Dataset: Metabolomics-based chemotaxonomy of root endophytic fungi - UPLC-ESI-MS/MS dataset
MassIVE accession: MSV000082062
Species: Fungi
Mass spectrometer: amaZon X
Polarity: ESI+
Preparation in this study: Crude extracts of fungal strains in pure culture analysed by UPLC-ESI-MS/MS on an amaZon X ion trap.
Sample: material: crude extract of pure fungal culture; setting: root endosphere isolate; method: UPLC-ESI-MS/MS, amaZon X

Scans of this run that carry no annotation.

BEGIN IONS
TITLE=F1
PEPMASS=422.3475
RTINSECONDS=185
404.075 999
405.060 305
386.080 252
387.059 103
339.014 80
352.047 72
322.040 64
346.026 51
305.067 49
END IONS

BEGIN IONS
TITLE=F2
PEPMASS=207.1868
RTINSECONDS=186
186.930 999
187.211 251
189.098 250
148.977 180
188.085 173
195.054 158
188.865 90
162.085 90
182.835 85
165.178 66
END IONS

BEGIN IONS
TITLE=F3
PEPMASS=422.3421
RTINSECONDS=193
404.035 999
405.057 376
386.023 255
322.061 140
403.045 78
238.969 65
387.039 63
352.136 55
339.023 51
346.060 48
323.066 44
378.031 42
END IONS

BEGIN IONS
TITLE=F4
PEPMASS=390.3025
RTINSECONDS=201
346.078 999
372.071 411
373.073 386
347.064 241
334.098 96
371.046 89
328.070 83
361.003 72
294.038 69
362.050 57
151.070 51
221.966 49
332.005 47
329.984 46
335.065 45
344.072 45
306.019 45
207.155 42
END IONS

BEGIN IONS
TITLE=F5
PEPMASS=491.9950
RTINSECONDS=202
393.069 999
305.998 952
411.089 849
474.068 582
409.057 440
472.014 377
391.044 272
472.985 258
412.131 243
427.118 199
394.048 172
307.971 153
410.056 118
306.995 113
287.984 112
429.099 100
475.044 96
411.869 84
410.717 82
304.008 75
454.992 73
428.166 70
END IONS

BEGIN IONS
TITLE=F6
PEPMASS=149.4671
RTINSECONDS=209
131.111 999
121.103 906
107.131 893
119.060 266
105.118 100
END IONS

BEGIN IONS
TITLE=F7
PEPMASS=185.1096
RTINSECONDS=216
141.008 999
166.991 808
137.104 586
149.056 555
123.107 389
139.028 331
165.091 324
167.083 250
111.084 245
131.115 209
147.034 190
125.110 89
145.143 58
END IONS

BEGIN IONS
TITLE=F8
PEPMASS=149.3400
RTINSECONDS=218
107.119 999
131.079 590
121.148 450
105.143 340
119.039 227
END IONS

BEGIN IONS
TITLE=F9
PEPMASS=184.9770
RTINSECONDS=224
127.035 999
165.053 603
141.115 242
167.070 150
123.100 133
137.068 90
147.132 75
109.025 71
149.026 45
END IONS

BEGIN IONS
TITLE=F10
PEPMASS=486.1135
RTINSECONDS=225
422.069 999
423.040 499
445.985 342
424.124 319
304.013 275
468.103 241
303.012 235
467.043 216
301.948 196
378.034 195
323.152 141
395.211 115
235.074 115
378.956 111
440.921 108
438.978 106
468.991 99
456.012 96
423.842 90
405.070 90
439.368 83
458.170 81
END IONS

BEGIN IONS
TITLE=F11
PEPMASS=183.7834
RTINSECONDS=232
167.091 999
119.129 910
165.060 888
163.061 617
137.070 339
109.123 236
149.040 178
142.027 149
129.063 114
126.928 100
163.957 99
155.990 85
152.959 79
125.017 73
146.993 67
139.124 60
112.050 57
130.959 50
END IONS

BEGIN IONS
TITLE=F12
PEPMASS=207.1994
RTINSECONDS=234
186.864 999
161.127 805
149.040 661
188.086 599
123.163 389
163.023 369
190.965 333
116.991 331
109.084 266
187.065 250
171.135 238
178.114 193
145.054 154
180.022 151
189.044 143
159.057 129
135.115 114
END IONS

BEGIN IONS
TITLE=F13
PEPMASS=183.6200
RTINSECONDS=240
165.039 999
137.126 587
119.073 438
147.071 372
127.060 294
109.068 259
163.058 241
122.971 139
149.124 110
111.001 107
134.934 103
164.004 87
153.016 76
129.022 62
129.991 54
121.107 51
141.965 45
125.087 44
101.085 43
END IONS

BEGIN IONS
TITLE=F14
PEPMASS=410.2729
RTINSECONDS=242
283.139 999
190.028 636
284.162 297
162.102 290
289.049 277
134.135 100
392.049 99
191.086 78
391.245 76
209.086 72
163.082 53
287.110 44
END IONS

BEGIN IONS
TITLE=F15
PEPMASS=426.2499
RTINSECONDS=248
382.076 999
383.090 268
364.075 164
242.000 96
243.023 70
240.034 69
365.098 60
407.023 59
408.141 58
240.976 56
338.086 45
381.056 44
299.952 41
END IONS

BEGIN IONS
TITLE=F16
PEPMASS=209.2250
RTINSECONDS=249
191.090 999
190.860 954
106.973 472
149.076 451
167.007 383
153.095 350
173.082 333
137.002 332
179.116 304
163.042 238
151.101 192
125.027 167
189.030 130
161.145 117
177.147 116
181.051 108
129.053 102
135.150 92
187.115 91
162.811 86
150.147 82
127.084 69
END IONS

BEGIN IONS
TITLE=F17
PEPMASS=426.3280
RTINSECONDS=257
382.116 999
383.086 205
364.107 200
240.020 171
408.144 120
380.086 119
242.045 115
371.049 92
338.137 90
409.102 54
406.075 48
336.078 47
169.087 45
365.092 45
END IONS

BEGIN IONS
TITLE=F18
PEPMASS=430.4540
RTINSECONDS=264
412.149 999
412.999 495
411.180 454
384.022 449
248.124 402
413.228 386
247.122 367
368.100 358
410.971 349
249.135 320
267.123 289
324.102 260
371.033 241
396.018 220
386.046 216
414.169 209
340.148 209
367.137 205
372.812 205
348.009 202
419.775 201
408.081 200
END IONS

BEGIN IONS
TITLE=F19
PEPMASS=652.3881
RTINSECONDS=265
440.233 999
244.120 439
428.216 334
419.677 312
542.553 282
441.167 277
640.201 253
644.548 206
589.952 200
634.005 178
617.219 176
561.936 154
420.185 154
611.794 137
605.873 135
549.661 132
323.132 126
616.699 125
614.987 124
589.133 117
617.529 117
631.200 112
END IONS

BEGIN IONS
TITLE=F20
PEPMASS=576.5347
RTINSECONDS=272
326.178 999
461.241 943
251.131 658
211.100 470
183.131 206
462.224 201
223.146 131
327.148 119
439.213 93
252.129 92
433.179 78
558.174 71
212.132 62
224.053 44
392.275 43
END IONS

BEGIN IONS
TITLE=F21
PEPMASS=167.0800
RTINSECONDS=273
121.093 999
122.869 641
137.173 481
149.963 401
112.053 359
123.040 326
106.926 210
149.119 178
141.080 95
148.892 51
END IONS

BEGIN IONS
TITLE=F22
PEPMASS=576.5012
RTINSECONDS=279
461.232 999
326.171 764
211.106 510
251.119 490
558.135 228
462.297 224
183.139 118
513.150 118
439.272 106
327.123 103
223.147 99
252.062 94
559.042 91
560.028 82
565.470 67
557.022 67
566.943 66
497.112 65
206.159 64
385.923 63
304.975 57
558.463 55
END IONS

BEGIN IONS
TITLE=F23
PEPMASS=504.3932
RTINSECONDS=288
487.124 999
459.218 591
486.207 371
485.084 337
460.249 262
229.102 239
488.157 233
439.987 220
469.137 209
487.309 178
441.054 171
321.155 157
474.145 135
443.131 134
458.150 123
487.955 119
430.120 118
489.363 112
470.187 107
366.123 103
476.905 92
358.029 92
END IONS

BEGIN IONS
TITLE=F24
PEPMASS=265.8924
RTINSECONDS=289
247.088 999
222.998 444
229.036 380
246.031 274
206.125 267
207.069 220
235.050 190
205.097 183
218.985 150
248.048 144
177.145 144
220.113 128
221.008 117
161.942 109
190.070 87
159.018 86
123.110 83
137.092 81
211.179 78
228.204 78
164.147 77
189.099 74
END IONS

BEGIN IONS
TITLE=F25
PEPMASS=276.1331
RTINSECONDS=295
244.972 999
233.034 939
257.086 240
205.112 131
256.133 102
144.028 82
234.028 59
247.141 56
137.102 52
145.113 50
258.061 47
259.741 47
END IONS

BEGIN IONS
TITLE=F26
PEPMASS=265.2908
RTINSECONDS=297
245.043 999
247.054 507
246.075 417
163.021 310
229.083 176
175.135 132
233.038 124
178.038 112
217.025 109
230.986 97
219.085 87
165.005 86
178.969 81
203.043 69
251.075 68
207.047 65
168.072 64
249.834 62
177.117 59
235.899 59
179.964 59
229.224 54
END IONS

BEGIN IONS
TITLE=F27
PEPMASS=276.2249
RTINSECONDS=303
165.037 999
257.082 624
229.016 380
258.009 289
244.998 278
230.982 235
247.068 222
233.060 161
259.957 151
259.016 139
256.086 115
139.048 104
144.003 102
165.989 97
178.083 95
148.072 86
167.006 84
239.123 74
205.046 67
248.082 64
230.077 63
199.106 60
END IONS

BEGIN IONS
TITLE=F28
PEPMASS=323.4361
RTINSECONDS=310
261.135 999
279.158 242
304.993 220
262.171 144
END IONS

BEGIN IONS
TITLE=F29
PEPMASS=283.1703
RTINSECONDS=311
265.112 999
247.114 810
263.059 668
223.077 571
203.160 461
161.114 320
159.159 215
219.134 212
177.171 212
139.063 168
119.139 164
179.079 147
187.152 141
229.108 133
264.135 133
221.166 120
133.132 94
175.145 92
248.075 72
239.218 68
266.081 66
143.127 66
END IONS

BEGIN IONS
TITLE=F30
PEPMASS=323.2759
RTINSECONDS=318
261.181 999
305.071 165
262.155 128
276.083 123
279.104 117
303.133 112
288.883 93
306.094 49
223.061 43
280.166 43
END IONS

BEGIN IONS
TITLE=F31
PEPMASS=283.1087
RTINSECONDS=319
265.115 999
247.139 881
263.108 676
203.197 421
161.066 374
263.989 301
159.094 283
183.076 269
223.053 218
177.112 168
229.139 164
135.163 144
219.061 126
179.088 123
245.070 110
221.102 107
147.152 101
187.110 100
211.095 85
246.144 85
163.126 83
121.154 82
END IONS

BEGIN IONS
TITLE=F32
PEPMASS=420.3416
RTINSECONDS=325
258.050 999
402.071 371
259.053 171
403.065 94
384.062 93
366.040 61
END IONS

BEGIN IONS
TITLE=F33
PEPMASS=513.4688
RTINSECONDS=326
245.045 999
373.101 357
414.158 312
414.660 230
356.140 113
355.141 106
246.079 103
486.195 75
199.092 53
171.155 49
END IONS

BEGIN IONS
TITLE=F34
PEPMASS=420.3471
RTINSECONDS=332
402.071 999
258.026 961
384.066 360
403.049 185
300.066 160
259.047 142
342.076 87
336.055 80
385.116 76
324.064 67
404.109 52
END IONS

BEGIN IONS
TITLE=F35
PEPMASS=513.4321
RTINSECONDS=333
245.079 999
373.137 443
414.172 332
476.119 180
495.132 159
246.151 153
496.199 148
494.055 144
414.688 138
344.084 126
497.072 120
486.194 117
415.191 97
171.093 85
477.115 84
374.113 80
356.048 66
453.061 63
351.133 55
148.050 51
199.122 51
413.262 50
END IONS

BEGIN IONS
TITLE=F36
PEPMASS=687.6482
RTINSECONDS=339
440.204 999
667.983 600
619.177 575
669.175 395
670.214 272
623.010 261
553.256 255
441.240 242
229.167 221
620.190 190
649.987 174
389.177 153
678.708 135
624.899 129
587.706 114
321.186 112
640.120 110
626.252 107
670.726 104
678.241 102
588.208 100
664.693 97
END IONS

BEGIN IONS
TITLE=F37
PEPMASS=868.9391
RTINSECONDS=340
850.442 999
866.462 865
722.430 697
851.438 413
852.456 333
724.441 324
723.444 266
380.307 229
867.431 209
704.353 121
396.318 117
414.268 105
720.362 101
706.398 96
705.483 77
378.272 65
721.353 64
397.270 60
426.377 56
803.998 53
381.263 50
415.191 45
END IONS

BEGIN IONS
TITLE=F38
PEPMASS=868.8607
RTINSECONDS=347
706.463 999
722.414 915
398.339 593
707.378 405
723.383 357
399.314 170
708.410 100
724.403 96
560.384 57
380.344 49
END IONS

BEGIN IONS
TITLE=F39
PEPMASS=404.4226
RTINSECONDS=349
338.063 999
386.055 351
314.071 294
350.086 220
339.066 178
368.070 128
387.064 100
315.095 79
351.027 71
257.995 63
END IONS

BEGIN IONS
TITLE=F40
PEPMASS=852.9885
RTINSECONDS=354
706.411 999
707.412 406
398.319 229
708.401 108
399.346 79
END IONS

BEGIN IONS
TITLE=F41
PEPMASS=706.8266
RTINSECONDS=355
560.371 999
398.314 601
561.388 335
399.321 117
562.321 100
380.268 83
END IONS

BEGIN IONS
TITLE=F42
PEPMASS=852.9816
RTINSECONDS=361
706.437 999
707.376 462
398.361 245
708.376 104
399.341 58
END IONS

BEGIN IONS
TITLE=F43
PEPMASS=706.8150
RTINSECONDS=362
560.332 999
398.335 460
561.309 373
399.293 123
562.354 111
380.322 65
381.365 50
END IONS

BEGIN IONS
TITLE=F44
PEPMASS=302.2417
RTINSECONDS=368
258.015 999
283.150 595
284.152 198
259.020 113
285.070 78
265.075 61
281.964 61
229.149 40
END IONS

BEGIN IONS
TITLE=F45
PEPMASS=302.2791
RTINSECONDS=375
258.042 999
283.101 421
282.072 75
259.018 74
283.792 74
284.187 59
266.068 55
284.903 49
215.840 44
238.893 43
274.992 42
END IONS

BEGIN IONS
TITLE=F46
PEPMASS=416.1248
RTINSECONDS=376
258.022 999
414.289 182
259.025 152
397.110 119
398.049 95
396.321 84
355.027 47
399.136 46
END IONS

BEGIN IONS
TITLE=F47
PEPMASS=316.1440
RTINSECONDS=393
272.024 999
258.016 677
298.077 231
243.019 156
259.003 111
273.069 92
297.013 67
299.001 49
260.016 44
END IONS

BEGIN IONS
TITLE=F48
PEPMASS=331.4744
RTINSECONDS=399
231.107 999
300.022 465
313.156 146
258.025 131
310.094 85
259.091 82
314.090 65
275.127 52
232.111 48
187.113 44
165.044 40
END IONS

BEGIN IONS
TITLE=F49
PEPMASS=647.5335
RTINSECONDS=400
603.275 999
629.278 756
604.239 286
557.308 272
630.317 238
601.334 184
619.344 167
585.294 119
611.249 112
558.316 95
575.266 86
631.313 81
605.247 71
583.375 58
500.318 56
602.322 48
506.251 46
620.324 45
576.326 42
END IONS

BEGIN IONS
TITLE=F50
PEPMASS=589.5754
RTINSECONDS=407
322.154 999
393.181 616
209.109 183
381.194 169
268.107 125
181.133 100
394.109 77
323.138 74
570.959 53
322.913 52
476.325 46
571.932 45
294.204 45
382.135 43
END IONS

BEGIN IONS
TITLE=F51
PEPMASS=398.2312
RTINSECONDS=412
327.242 999
145.032 393
381.117 341
379.071 328
157.081 310
253.050 301
147.152 297
312.222 276
328.246 270
197.042 245
367.129 225
200.115 211
284.959 190
211.101 162
212.022 156
162.053 140
378.022 140
353.991 135
382.048 124
310.000 121
383.360 119
394.715 119
END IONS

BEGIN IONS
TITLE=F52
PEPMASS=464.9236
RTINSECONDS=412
448.196 999
446.173 566
447.182 200
242.001 117
254.059 65
256.043 40
END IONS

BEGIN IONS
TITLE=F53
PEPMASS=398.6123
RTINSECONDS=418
379.108 999
157.115 803
385.020 693
257.980 609
253.139 582
380.073 581
275.017 537
382.225 536
245.040 488
339.135 482
355.055 481
354.022 424
318.964 422
377.224 415
143.090 414
133.102 411
133.901 409
327.216 405
381.208 388
161.147 383
337.093 358
271.170 357
END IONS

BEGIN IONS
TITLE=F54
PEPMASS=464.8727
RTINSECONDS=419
446.202 999
448.170 540
254.025 240
447.191 236
242.021 191
256.034 70
308.088 68
244.020 65
428.177 42
END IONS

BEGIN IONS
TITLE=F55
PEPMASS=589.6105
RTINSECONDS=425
322.160 999
393.196 743
209.075 235
381.149 181
268.079 161
506.277 147
321.792 138
181.102 128
571.082 120
323.205 85
294.120 75
572.046 74
394.145 72
476.295 54
569.891 52
455.088 44
557.153 43
337.015 43
579.929 41
END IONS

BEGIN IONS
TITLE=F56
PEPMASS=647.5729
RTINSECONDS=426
603.305 999
629.276 785
604.284 357
630.294 313
585.257 235
557.245 189
601.252 150
575.285 115
631.124 104
602.321 103
558.298 103
628.192 97
586.255 95
611.190 94
619.329 82
501.265 68
500.283 67
490.282 49
605.406 49
605.179 47
631.275 47
576.267 46
END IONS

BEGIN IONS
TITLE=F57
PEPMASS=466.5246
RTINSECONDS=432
448.200 999
450.192 367
449.170 261
242.004 216
430.196 87
243.989 85
END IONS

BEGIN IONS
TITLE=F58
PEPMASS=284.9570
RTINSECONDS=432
270.018 999
254.943 227
150.991 134
241.803 116
266.113 91
197.897 77
134.115 71
260.835 71
266.969 70
274.053 65
262.055 60
267.116 57
214.959 53
261.062 52
195.118 48
END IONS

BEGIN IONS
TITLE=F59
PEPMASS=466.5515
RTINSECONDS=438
448.196 999
447.195 755
449.136 527
450.174 471
242.035 366
244.034 137
446.266 121
243.000 50
326.170 49
258.053 42
END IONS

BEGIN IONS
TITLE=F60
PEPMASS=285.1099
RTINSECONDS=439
269.996 999
257.081 485
134.105 420
164.984 325
255.136 271
266.710 233
228.866 197
133.023 191
265.981 171
196.178 161
219.130 161
255.898 160
242.175 156
226.095 149
271.117 136
279.902 124
265.027 122
END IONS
